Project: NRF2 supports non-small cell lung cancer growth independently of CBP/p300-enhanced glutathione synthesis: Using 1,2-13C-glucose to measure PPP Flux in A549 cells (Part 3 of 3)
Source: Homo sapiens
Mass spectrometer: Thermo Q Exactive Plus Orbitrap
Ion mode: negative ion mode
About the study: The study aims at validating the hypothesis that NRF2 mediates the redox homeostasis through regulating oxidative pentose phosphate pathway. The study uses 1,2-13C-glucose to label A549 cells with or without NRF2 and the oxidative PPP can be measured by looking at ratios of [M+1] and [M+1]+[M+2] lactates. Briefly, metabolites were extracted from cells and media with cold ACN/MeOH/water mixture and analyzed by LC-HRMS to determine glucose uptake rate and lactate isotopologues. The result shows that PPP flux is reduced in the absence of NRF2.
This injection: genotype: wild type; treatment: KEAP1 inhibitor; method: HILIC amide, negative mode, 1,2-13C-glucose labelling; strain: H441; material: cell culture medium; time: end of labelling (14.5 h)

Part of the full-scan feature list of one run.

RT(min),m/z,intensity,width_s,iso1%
0.84,350.125,1.4e5,3,-
0.84,439.113,1.3e5,2,-
0.84,353.200,1.2e5,3,-
0.84,337.206,9.6e4,3,-
0.84,294.982,7.9e4,3,-
0.84,439.306,7.9e4,3,-
0.84,339.200,9.2e5,3,21
0.85,309.174,2.0e5,3,-
0.85,291.007,8.3e4,4,-
0.86,305.023,1.0e5,6,-
0.86,601.533,1.2e5,5,-
0.86,279.127,1.1e5,3,-
0.86,323.014,1.0e5,3,-
0.86,303.200,9.3e4,3,-
0.86,194.988,8.3e4,3,-
0.86,178.842,7.6e4,7,-
0.86,314.168,7.2e4,2,-
0.87,96.959,1.3e5,4,-
0.87,422.066,9.0e4,3,-
0.87,188.986,7.9e4,3,-
0.87,187.006,6.0e5,3,11
0.87,313.174,1.0e5,3,-
0.87,319.231,1.7e5,3,-
0.87,99.925,1.0e5,6,-
0.87,116.929,9.2e4,2,-
0.87,341.161,7.2e4,3,-
0.87,355.020,7.0e4,5,-
0.88,158.975,4.1e5,2,-
0.88,171.831,1.5e5,10,-
0.88,248.952,1.4e5,3,-
0.88,226.995,8.8e4,4,-
0.88,259.001,7.8e4,5,-
0.88,285.135,7.6e4,2,-
0.88,100.932,4.8e5,3,-
0.88,172.991,2.1e5,2,-
0.88,275.169,2.1e5,3,24
0.88,160.934,1.9e5,46,-
0.88,115.920,9.8e4,3,-
0.88,162.981,8.9e4,3,-
0.88,383.051,7.9e4,3,-
0.88,101.932,7.1e4,3,-
0.89,169.833,2.7e5,9,-
0.89,305.216,1.7e5,3,-
0.89,291.200,1.2e5,3,-
0.89,62.003,1.0e5,4,-
0.89,183.004,1.0e5,3,-
0.89,281.143,9.0e4,3,-
0.89,277.184,8.1e4,2,-
0.89,249.100,5.2e5,7,-
0.89,250.144,3.8e5,3,-
0.89,321.174,3.0e5,3,-
0.89,377.282,1.1e5,3,-
0.89,273.017,1.1e5,5,-
0.89,146.986,7.4e4,4,-
0.90,471.943,2.3e5,4,-
0.90,543.442,7.7e4,2,-
0.90,519.406,2.9e5,3,-
0.90,431.139,1.2e5,2,-
0.90,248.998,1.1e5,6,-
0.91,529.463,7.8e5,3,41
0.91,564.345,7.8e5,3,41
0.91,200.998,1.8e5,7,-
0.91,413.854,1.1e5,3,-
0.91,545.457,9.2e4,3,-
0.91,415.854,8.7e4,3,-
0.91,508.281,7.8e4,2,-
0.91,593.123,7.2e4,2,-
0.91,192.883,4.1e5,3,-
0.91,681.297,3.8e5,3,43
0.91,257.939,2.5e5,3,-
0.91,533.421,1.6e5,2,44
0.91,605.479,1.5e5,3,-
0.91,447.134,1.1e5,4,-
0.91,595.102,9.9e4,3,-
0.91,292.946,8.8e4,3,-
0.91,144.922,8.6e4,1,-
0.91,346.260,8.4e4,5,-
0.91,671.268,8.0e4,3,-
0.91,621.473,7.6e4,2,-
0.91,700.132,7.1e4,2,-
0.91,190.883,3.6e5,4,-
0.91,376.286,3.1e5,3,-
0.91,489.395,1.9e5,3,36
0.91,253.075,1.7e5,8,-
0.91,148.906,1.5e5,4,-
0.91,678.297,1.4e5,3,-
0.91,417.337,1.4e5,2,-
0.91,280.945,1.3e5,3,-
0.91,623.573,1.2e5,2,-
0.91,226.061,1.2e5,3,-
0.91,176.997,1.1e5,4,-
0.91,346.177,1.0e5,3,-
0.91,699.131,8.4e4,2,-
0.91,341.270,7.8e4,4,-
0.92,698.287,3.2e5,3,32
0.92,154.993,2.5e5,68,-
0.92,349.251,2.3e5,3,-
0.92,479.374,2.1e5,3,52
0.92,511.277,1.7e5,3,-
0.92,144.991,1.4e5,4,-
0.92,77.258,1.2e5,2,-
0.92,516.406,1.2e5,3,-
0.92,128.009,1.1e5,6,-
0.92,381.374,9.3e4,3,-
0.92,598.517,8.8e4,3,-
0.92,185.081,8.7e4,3,-
0.92,337.275,8.5e4,2,-
0.92,227.059,7.7e4,2,-
0.92,655.123,7.6e4,2,-
0.92,225.062,1.0e6,3,-
0.92,166.040,6.6e5,4,-
0.92,359.296,4.7e5,3,32
0.92,146.907,3.1e5,4,-
0.92,595.543,2.6e5,2,57
0.92,167.836,2.6e5,9,-
0.92,213.963,2.0e5,4,-
0.92,513.220,1.8e5,3,-
0.92,367.358,1.6e5,3,-
0.92,423.312,1.4e5,3,-
0.92,155.873,1.2e5,3,-
0.92,350.861,1.1e5,2,-
0.92,360.193,9.9e4,2,-
0.92,425.306,9.0e4,3,-
0.92,361.312,8.5e4,3,-
0.92,255.026,7.1e4,4,-
0.93,339.327,9.1e5,2,21
0.93,149.009,5.4e5,4,-
0.93,527.236,4.6e5,2,37
0.93,235.064,3.2e5,3,-
0.93,386.819,2.3e5,3,-
0.93,225.080,1.9e5,3,-
0.93,325.311,1.7e5,4,-
0.93,390.813,1.5e5,2,-
0.93,387.097,1.3e5,2,-
0.93,92.994,1.2e5,3,-
0.93,259.936,1.1e5,3,-
0.93,337.311,1.0e5,4,-
0.93,461.116,8.3e4,2,-
0.93,655.159,8.3e4,2,-
0.93,580.339,8.2e4,3,-
0.93,471.173,8.1e4,2,-
0.93,209.154,7.7e4,6,-
0.93,194.855,7.3e4,2,-
0.93,311.296,9.6e5,3,31
0.93,521.083,2.8e5,3,47
0.93,352.858,2.2e5,2,-
0.93,118.029,2.0e5,5,-
0.93,363.185,1.4e5,3,-
0.93,353.343,9.8e4,2,-
0.93,512.279,9.1e4,2,-
0.93,241.010,8.6e4,5,-
0.94,388.156,8.9e5,3,34
0.94,351.185,4.5e5,3,-
0.94,388.816,2.5e5,3,-
0.94,354.855,1.8e5,3,-
0.94,264.161,1.5e5,3,-
0.94,209.118,1.5e5,6,-
0.94,197.962,1.1e5,2,-
0.94,356.852,1.1e5,2,-
0.94,384.822,9.4e4,2,-
0.94,370.305,7.9e4,3,-
0.94,344.174,1.5e5,3,-
0.94,381.029,1.1e5,2,-
0.94,263.165,1.0e5,3,-
0.94,467.214,9.6e4,3,-
0.94,242.176,1.2e6,3,17
0.94,233.154,9.0e5,3,14
0.94,68.994,7.2e5,3,-
0.94,239.129,6.2e5,3,19
0.94,329.270,5.4e5,3,28
0.94,343.170,3.9e5,3,-
0.94,259.813,3.1e5,3,-
0.94,421.299,2.9e5,2,-
0.94,567.536,2.4e5,2,-
0.94,433.067,2.0e5,5,-
0.94,399.323,2.0e5,3,-
0.94,171.065,1.9e5,20,-
0.94,74.989,1.9e5,3,-
0.94,343.286,1.7e5,4,-
0.94,581.049,1.6e5,4,-
0.94,92.020,1.6e5,4,-
0.94,381.241,1.5e5,3,-
0.94,183.138,1.4e5,7,-
0.94,309.280,1.4e5,4,-
0.94,358.993,1.1e5,6,-
0.94,321.220,1.0e5,3,-
0.95,157.122,1.2e6,5,13
0.95,365.267,6.9e5,4,-
0.95,297.280,4.4e5,4,27
0.95,369.301,3.2e5,4,-
0.95,326.270,3.1e5,2,-
0.95,390.240,3.0e5,3,-
0.95,70.816,2.8e5,3,-
0.95,449.061,2.8e5,4,-
0.95,277.166,2.8e5,2,-
0.95,261.813,2.6e5,3,-
0.95,489.242,2.6e5,3,-
0.95,337.187,2.0e5,3,-
0.95,195.138,1.7e5,4,-
0.95,403.289,1.4e5,3,-
